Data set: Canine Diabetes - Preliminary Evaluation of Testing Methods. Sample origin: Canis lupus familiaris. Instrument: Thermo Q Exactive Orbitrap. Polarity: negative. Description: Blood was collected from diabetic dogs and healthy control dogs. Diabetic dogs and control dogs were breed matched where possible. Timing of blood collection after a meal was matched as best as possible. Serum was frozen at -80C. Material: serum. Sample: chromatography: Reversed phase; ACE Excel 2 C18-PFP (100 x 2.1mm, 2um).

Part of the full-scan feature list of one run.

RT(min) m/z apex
0.65 861.3496 2.4e5
0.65 727.8497 2.3e5
0.65 808.8352 2.1e5
0.65 693.8553 2.0e5
0.65 698.8670 1.9e5
0.65 829.8310 1.8e5
0.65 795.8360 1.8e5
0.65 863.8233 1.8e5
0.65 876.8215 1.5e5
0.65 659.8599 1.3e5
0.65 657.3862 1.2e5
0.65 388.8759 9.1e4
0.65 733.3615 9.0e4
0.65 140.9806 8.6e4
0.65 869.3364 8.2e4
0.65 937.3206 8.1e4
0.65 456.8633 7.9e4
0.65 664.8714 7.7e4
0.65 458.8794 6.6e5
0.65 594.8530 5.0e5
0.65 662.8405 4.7e5
0.65 264.9342 4.0e5
0.65 730.8281 3.9e5
0.65 232.9349 2.1e5
0.65 113.9808 1.4e5
0.65 98.9556 1.2e5
0.66 782.8322 6.5e5
0.66 580.8668 6.4e5
0.66 850.8190 4.5e5
0.66 719.8579 3.0e5
0.66 128.9597 2.9e5
0.66 787.8461 2.8e5
0.66 638.8254 5.5e5
0.66 304.9035 4.5e5
0.66 244.8881 3.5e5
0.66 236.9161 2.6e5
0.66 584.8191 1.8e5
0.66 154.9187 1.5e5
0.66 176.9006 1.4e5
0.66 548.7826 6.4e5
0.66 146.9467 5.6e5
0.66 368.8709 3.2e5
0.66 494.8184 3.1e5
0.66 294.8749 2.0e5
0.66 148.9437 1.9e5
0.66 226.8871 1.5e5
0.67 608.7383 6.9e5
0.67 542.7483 6.0e5
0.67 484.7894 5.9e5
0.67 538.7545 5.4e5
0.67 426.8300 5.0e5
0.67 666.6982 4.1e5
0.67 610.7356 4.1e5
0.67 596.7133 4.0e5
0.67 552.7770 3.9e5
0.67 606.7416 3.8e5
0.67 668.6958 2.9e5
0.67 284.8457 2.6e5
0.67 602.7033 2.3e5
0.67 312.8634 1.9e5
0.67 418.7993 1.8e5
0.67 654.6709 1.4e5
0.67 556.7255 1.3e5
0.67 486.7862 9.5e4
0.67 592.6750 4.6e5
0.67 586.6858 4.5e5
0.67 658.6665 4.3e5
0.67 656.6689 4.2e5
0.67 528.7255 4.2e5
0.67 292.8522 3.0e5
0.67 660.6625 1.9e5
0.67 716.6255 1.8e5
0.67 714.6273 1.7e5
0.67 834.5368 1.3e5
0.67 616.6789 9.3e4
0.67 106.9580 8.1e4
0.67 648.6369 4.7e5
0.67 646.6409 3.8e5
0.67 706.5976 3.1e5
0.67 534.7159 2.9e5
0.67 476.7574 2.3e5
0.67 614.6414 1.7e5
0.67 164.9272 1.6e5
0.67 158.9785 1.6e5
0.67 618.6593 1.5e5
0.67 632.5810 1.5e5
0.67 615.6418 1.3e5
0.67 810.4818 1.2e5
0.67 559.7002 1.1e5
0.67 617.6597 1.0e5
0.67 826.5078 9.8e4
0.68 466.7286 5.4e5
0.68 640.6069 3.7e5
0.68 576.6578 3.6e5
0.68 350.8111 3.6e5
0.68 213.0856 2.9e5
0.68 626.5817 2.8e5
0.68 595.5838 2.2e5
0.68 824.5103 2.2e5
0.68 816.4785 2.2e5
